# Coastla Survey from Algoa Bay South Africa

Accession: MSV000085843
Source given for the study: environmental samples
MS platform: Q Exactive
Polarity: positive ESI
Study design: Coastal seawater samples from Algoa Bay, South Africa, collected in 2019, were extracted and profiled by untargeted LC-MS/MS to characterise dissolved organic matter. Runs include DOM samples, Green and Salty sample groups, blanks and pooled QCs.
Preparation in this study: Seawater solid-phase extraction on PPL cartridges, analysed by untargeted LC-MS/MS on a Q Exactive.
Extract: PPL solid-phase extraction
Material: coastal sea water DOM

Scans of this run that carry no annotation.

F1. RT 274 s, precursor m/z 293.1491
strong (>30%): 293.1481
medium (5-30%): 112.0760 124.0759 164.0703 178.0863 206.0812 220.0970 247.1450 248.1279 275.1370

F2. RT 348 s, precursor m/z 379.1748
strong (>30%): 89.0602 379.1730
medium (5-30%): 133.0861 255.1388 276.1917 297.1485 315.1588 343.1544 361.1648 362.1621

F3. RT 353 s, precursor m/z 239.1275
strong (>30%): 85.0289 95.0860 97.0652 107.0859 125.0962 137.0961 179.1066 197.1172 221.1171 239.1267

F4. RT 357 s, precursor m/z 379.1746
strong (>30%): 361.1645 379.1731
medium (5-30%): 89.0601 227.1426 269.1509 297.1489 315.1589 325.1436 343.1542 362.1648

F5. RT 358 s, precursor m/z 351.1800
strong (>30%): 333.1702 351.1785
medium (5-30%): 107.0858 109.1014 119.0859 269.1536 287.1643 315.1595 333.1322 334.1697

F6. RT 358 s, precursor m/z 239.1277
strong (>30%): 85.0290 95.0860 97.0652 107.0859 125.0963 137.0961 161.0962 179.1066 221.1170 239.1263

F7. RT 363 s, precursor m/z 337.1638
strong (>30%): 273.1484 319.1539 337.1626
medium (5-30%): 231.1377 245.1537 255.1375 259.1319 291.1586 301.1436 319.1911

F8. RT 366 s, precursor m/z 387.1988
strong (>30%): 387.1974
weak (<5%): 81.0704 93.0703 105.0702 107.0856 121.1013 151.0755 334.1741 346.1694 369.1703

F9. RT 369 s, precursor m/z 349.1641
strong (>30%): 349.1628
medium (5-30%): 81.0704 133.1013 243.1375 257.1534 285.1484 313.1431 313.1802 331.1538 331.1904

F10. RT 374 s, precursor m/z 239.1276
strong (>30%): 85.0290 95.0860 97.0653 107.0859 125.0962 137.0961 161.0961 179.1066 221.1171 239.1268

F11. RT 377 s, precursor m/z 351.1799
strong (>30%): 287.1640 333.1698 351.1784
medium (5-30%): 95.0860 107.0859 109.0652 123.0804 159.1163 269.1538 315.1590

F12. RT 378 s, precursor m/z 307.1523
strong (>30%): 307.1518
medium (5-30%): 126.0222 145.1010 159.1168 177.0895 243.1377 261.1476 271.1694 289.1433 289.1799

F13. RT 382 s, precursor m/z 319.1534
strong (>30%): 319.1521
medium (5-30%): 157.1012 171.1163 213.1264 227.1423 255.1372 273.1490 283.1691 301.1435 301.1793

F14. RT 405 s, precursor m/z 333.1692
strong (>30%): 333.1682
medium (5-30%): 81.0704 93.0702 95.0861 159.1172 269.1537 287.1645 297.1482 315.1588 315.1960

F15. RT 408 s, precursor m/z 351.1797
strong (>30%): 81.0704 95.0861 107.0856 109.0651 287.1645 315.1591 333.1698 351.1777
medium (5-30%): 119.0854 305.1743

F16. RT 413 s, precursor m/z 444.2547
strong (>30%): 89.0425
medium (5-30%): 97.1018 258.2427 403.1729 426.1774
weak (<5%): 83.0861 92.0711 117.0911 125.0001 187.0189

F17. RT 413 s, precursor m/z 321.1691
strong (>30%): 321.1684
medium (5-30%): 107.0858 119.0860 145.1012 243.1376 257.1535 261.1492 275.1646 285.1491 303.1594

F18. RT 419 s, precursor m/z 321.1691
strong (>30%): 303.1591 321.1682
medium (5-30%): 95.0861 107.0858 119.0857 133.1009 257.1540 261.1485 275.1639 285.1487

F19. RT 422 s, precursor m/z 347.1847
strong (>30%): 347.1837
medium (5-30%): 93.0704 119.0858 133.1016 159.1169 283.1694 301.1807 311.1637 329.1372 329.1746

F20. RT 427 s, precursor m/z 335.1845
strong (>30%): 335.1836
medium (5-30%): 95.0858 107.0858 133.1012 157.1012 271.1696 289.1799 299.1645 317.1378 317.1745

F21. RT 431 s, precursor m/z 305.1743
strong (>30%): 109.0651 151.0753 305.1732
medium (5-30%): 145.1014 153.0909 187.1330 245.1530 259.1688 263.1641 287.1640

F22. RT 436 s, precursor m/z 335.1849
strong (>30%): 317.1749 335.1839
medium (5-30%): 95.0860 107.0858 109.0650 119.0858 157.1013 271.1696 299.1641 317.1381

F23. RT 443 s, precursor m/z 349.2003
strong (>30%): 331.1909 349.1996
medium (5-30%): 81.0705 107.0859 109.0651 151.0755 207.1013 215.1067 285.1848 313.1802

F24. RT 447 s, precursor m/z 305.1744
strong (>30%): 109.0651 151.0753 287.1641 305.1735
medium (5-30%): 95.0860 159.1169 245.1531 259.1694 263.1642 269.1536

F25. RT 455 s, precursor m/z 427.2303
strong (>30%): 81.0705 93.0702 95.0861 105.0705 107.0855 119.0858 145.1012 161.0954 211.0942 386.1651

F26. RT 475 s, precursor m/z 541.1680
strong (>30%): 149.0233 207.0651 335.1098
medium (5-30%): 129.0517 189.0534 265.1073 277.0686 369.1523 395.1635 483.1258

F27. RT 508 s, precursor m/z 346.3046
strong (>30%): 241.2353 242.2384 243.2413
medium (5-30%): 240.2320
weak (<5%): 95.0862 109.1014 110.1048 184.1779 323.1140

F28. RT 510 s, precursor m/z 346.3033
strong (>30%): 241.2354 242.2384 243.2413
medium (5-30%): 240.2321
weak (<5%): 95.0859 96.0892 110.1047 184.1773

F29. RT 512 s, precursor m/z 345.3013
strong (>30%): 240.2320 241.2353 242.2382
weak (<5%): 95.0859

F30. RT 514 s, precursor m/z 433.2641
strong (>30%): 307.2718 365.2772
medium (5-30%): 126.0527 240.2321 262.2139 405.2697 433.2611
weak (<5%): 81.0703 95.0859

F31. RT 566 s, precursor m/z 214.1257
strong (>30%): 102.0011 214.1258

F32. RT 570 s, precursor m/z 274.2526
strong (>30%): 81.0705 95.0860 105.0702 164.1433 274.2518
medium (5-30%): 107.0859 109.1015 119.0857 138.1277 145.1011

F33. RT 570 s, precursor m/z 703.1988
strong (>30%): 149.0233 193.0495 207.0652 703.1998
medium (5-30%): 251.0911 265.1070
weak (<5%): 135.0806 161.0598 184.0735 189.0552

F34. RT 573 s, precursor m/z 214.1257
strong (>30%): 102.0011 214.1258

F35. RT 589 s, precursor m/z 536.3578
strong (>30%): 104.1073 536.3543
medium (5-30%): 132.1019 178.1073
weak (<5%): 86.0969

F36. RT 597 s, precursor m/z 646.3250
strong (>30%): 81.0704 91.0547 93.0703 119.0858 131.0856 133.1012 145.1011 184.0732 293.2257 311.2361

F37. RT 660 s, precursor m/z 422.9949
strong (>30%): 256.2349 422.9949
medium (5-30%): 255.2315
weak (<5%): 247.1480 250.1349 274.0345 301.0218 311.0431 326.0658 407.9713

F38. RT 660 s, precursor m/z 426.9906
strong (>30%): 324.3258 426.9913
weak (<5%): 247.1480 250.1350 276.0329 303.0207 313.0410 331.0512 384.9433 411.9675

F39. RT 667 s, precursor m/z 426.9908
strong (>30%): 324.3258 426.9913
weak (<5%): 95.0861 247.1485 250.1348 276.0332 313.0413 384.9436 411.9686

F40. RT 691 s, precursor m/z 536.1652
strong (>30%): 299.0616
medium (5-30%): 91.0580 149.0448 167.0553 281.0508 283.0304 283.2631 344.9763 359.0280 415.0370

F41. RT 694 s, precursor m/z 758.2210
strong (>30%): 91.0578 167.0553 299.0615 359.0281
medium (5-30%): 149.0448 225.0427 239.0948 281.0506 344.9761 355.0698

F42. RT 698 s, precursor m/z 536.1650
strong (>30%): 299.0615
medium (5-30%): 91.0579 149.0448 167.0553 239.0948 281.0506 283.0302 344.9761 359.0284 415.0362

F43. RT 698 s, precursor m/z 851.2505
strong (>30%): 91.0579 167.0554 285.0093 286.0101 299.0612 300.0618 355.0699 356.0705 359.0283 360.0282

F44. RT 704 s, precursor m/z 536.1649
strong (>30%): 299.0615
medium (5-30%): 91.0579 149.0448 167.0554 239.0950 281.0507 283.0298 344.9761 359.0287 415.0364

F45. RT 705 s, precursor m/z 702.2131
strong (>30%): 91.0577 223.0633 225.0426 285.0092 299.0612 355.0694 359.0278 429.0881
medium (5-30%): 167.0552 371.1006

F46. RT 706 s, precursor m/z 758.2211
strong (>30%): 91.0578 167.0553 299.0614 359.0280
medium (5-30%): 149.0448 225.0427 239.0947 281.0506 344.9760 355.0696

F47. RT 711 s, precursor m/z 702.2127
strong (>30%): 91.0578 223.0634 225.0427 285.0093 299.0615 355.0697 359.0281
medium (5-30%): 167.0553 371.1010 429.0883

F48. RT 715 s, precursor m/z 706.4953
strong (>30%): 383.1406 439.2032 495.2656 551.3282 607.3907
medium (5-30%): 327.0775 663.4531
weak (<5%): 91.0566 301.0591 357.0676

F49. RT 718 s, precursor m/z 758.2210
strong (>30%): 91.0578 167.0553 299.0615 359.0281
medium (5-30%): 149.0448 225.0428 239.0947 281.0507 344.9762 355.0696

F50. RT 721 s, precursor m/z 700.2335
strong (>30%): 91.0578 285.0093 299.0614 355.0696 359.0280
medium (5-30%): 223.0634 225.0427 268.9781 371.1008 429.0884

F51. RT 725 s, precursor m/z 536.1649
strong (>30%): 299.0615
medium (5-30%): 91.0581 149.0450 167.0555 239.0951 281.0506 283.0306 344.9768 359.0273 415.0367

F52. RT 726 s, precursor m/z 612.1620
strong (>30%): 223.0635 225.0429 299.0615 355.0697
medium (5-30%): 91.0579 227.0221 281.0509 285.0092 297.0823 357.0673

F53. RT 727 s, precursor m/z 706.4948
strong (>30%): 439.2030 495.2657 551.3283 607.3909
medium (5-30%): 327.0777 383.1405 663.4532

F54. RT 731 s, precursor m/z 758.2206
strong (>30%): 91.0578 167.0553 299.0615 359.0282
medium (5-30%): 149.0448 225.0427 239.0947 281.0508 344.9760 355.0697

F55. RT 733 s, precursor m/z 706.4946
strong (>30%): 383.1404 439.2030 495.2657 551.3282 607.3909
medium (5-30%): 327.0778 663.4533

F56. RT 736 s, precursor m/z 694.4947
strong (>30%): 439.2031 495.2658 551.3279 607.3910 663.4532
medium (5-30%): 327.0773 383.1404
weak (<5%): 117.0914 227.2010 255.2317

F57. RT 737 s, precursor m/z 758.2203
strong (>30%): 91.0578 167.0553 299.0614 359.0281
medium (5-30%): 149.0448 225.0427 239.0947 281.0507 344.9760 415.0363

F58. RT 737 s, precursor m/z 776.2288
strong (>30%): 91.0578 223.0633 225.0426 285.0092 299.0613 355.0695 359.0279
medium (5-30%): 167.0552 371.1007 429.0881

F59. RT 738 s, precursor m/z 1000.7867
strong (>30%): 383.1404 439.2029 495.2654 551.3282 607.3910
medium (5-30%): 327.0774 663.4531

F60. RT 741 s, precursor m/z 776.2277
strong (>30%): 91.0578 223.0633 285.0092 299.0612 355.0695 359.0278
medium (5-30%): 167.0552 225.0425 371.1006 429.0880

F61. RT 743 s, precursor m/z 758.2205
strong (>30%): 91.0578 167.0553 299.0615 359.0282
medium (5-30%): 149.0448 225.0428 239.0947 281.0507 344.9760 355.0697

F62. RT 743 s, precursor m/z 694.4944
strong (>30%): 383.1407 439.2030 495.2655 551.3287 607.3906 663.4527
medium (5-30%): 327.0768
weak (<5%): 81.0703 83.0857 109.1014

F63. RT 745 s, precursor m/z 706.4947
strong (>30%): 383.1406 439.2030 495.2656 551.3283 607.3909
medium (5-30%): 327.0775 663.4535

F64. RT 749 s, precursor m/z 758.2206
strong (>30%): 91.0578 299.0615 359.0281
medium (5-30%): 149.0448 167.0553 225.0428 239.0948 281.0506 344.9762 415.0362

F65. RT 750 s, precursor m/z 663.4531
strong (>30%): 383.1403 439.2028 495.2655 551.3280
medium (5-30%): 327.0775 607.3905 663.4532
weak (<5%): 251.0462

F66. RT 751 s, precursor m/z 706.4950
strong (>30%): 383.1406 439.2030 495.2657 551.3282 607.3909
medium (5-30%): 327.0773 663.4526
weak (<5%): 85.0755 446.3474

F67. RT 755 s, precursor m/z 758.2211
strong (>30%): 91.0579 167.0554 299.0615 359.0280
medium (5-30%): 149.0448 225.0426 239.0948 281.0508 344.9764 355.0699

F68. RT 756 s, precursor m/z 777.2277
strong (>30%): 91.0579 223.0636 225.0425 285.0091 299.0614 300.0620 355.0693 356.0701 359.0282 360.0283

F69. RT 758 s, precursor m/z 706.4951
strong (>30%): 383.1402 439.2034 495.2656 551.3284 607.3909 663.4534
medium (5-30%): 100.1125 283.2625 327.0780
weak (<5%): 446.3468

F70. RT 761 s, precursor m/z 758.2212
strong (>30%): 91.0579 167.0554 299.0616 359.0283
medium (5-30%): 149.0449 225.0429 239.0948 281.0512 344.9764 355.0699

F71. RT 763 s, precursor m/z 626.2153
strong (>30%): 91.0579 223.0636 225.0428 285.0095 299.0616 355.0698 359.0283
medium (5-30%): 268.9784 371.1011 429.0887

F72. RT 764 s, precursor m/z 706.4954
strong (>30%): 383.1404 439.2033 495.2657 551.3284 607.3908
medium (5-30%): 100.1123 283.2635 327.0786 446.3484 663.4540

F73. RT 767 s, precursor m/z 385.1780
strong (>30%): 385.1776
medium (5-30%): 81.0704 83.0861 97.1016 107.0850 109.1013 238.2286 310.3106 322.3185 339.3455

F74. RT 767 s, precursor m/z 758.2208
strong (>30%): 167.0553 299.0615 359.0281
medium (5-30%): 91.0579 149.0448 225.0427 239.0947 281.0507 344.9765 415.0362

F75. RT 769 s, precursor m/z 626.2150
strong (>30%): 91.0578 223.0634 225.0426 285.0093 299.0613 355.0696 359.0280
medium (5-30%): 268.9780 371.1007 429.0882

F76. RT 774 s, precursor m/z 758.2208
strong (>30%): 91.0580 167.0554 299.0616 359.0281
medium (5-30%): 149.0449 225.0427 239.0948 281.0513 344.9763 415.0370

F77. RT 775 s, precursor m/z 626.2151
strong (>30%): 91.0578 223.0634 225.0426 285.0093 299.0613 355.0695 359.0279
medium (5-30%): 268.9780 371.1007 429.0882

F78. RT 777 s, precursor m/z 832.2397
strong (>30%): 91.0579 167.0554 239.0945 285.0096 299.0616 355.0696
medium (5-30%): 221.0843 225.0422 344.9769 359.0278

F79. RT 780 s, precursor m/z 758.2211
strong (>30%): 91.0579 167.0554 299.0616 359.0284
medium (5-30%): 149.0448 225.0429 239.0949 281.0513 344.9759 415.0364

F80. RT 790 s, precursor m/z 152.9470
strong (>30%): 89.0024 98.0077 100.0121 111.9687 112.0183 117.9597
medium (5-30%): 88.0048 129.9790 135.9702 140.9754

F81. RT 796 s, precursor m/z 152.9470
strong (>30%): 89.0024 98.0077 100.0119 111.9687 112.0182 117.9598
medium (5-30%): 88.0047 130.0168 135.9703 140.9754

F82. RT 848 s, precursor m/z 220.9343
strong (>30%): 90.9771
medium (5-30%): 161.0956 165.0548 175.1117
weak (<5%): 133.1016 137.0597 147.1168 161.1323 179.1059 203.1054

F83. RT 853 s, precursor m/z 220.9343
strong (>30%): 90.9771
medium (5-30%): 161.0959 165.0545 175.1116 179.1060
weak (<5%): 119.0857 133.1013 137.0596 161.1327 203.1043

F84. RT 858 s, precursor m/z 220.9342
strong (>30%): 90.9771
medium (5-30%): 161.0960 175.1109 179.1062 203.1039
weak (<5%): 105.0703 119.0857 133.1008 165.0545 203.0703
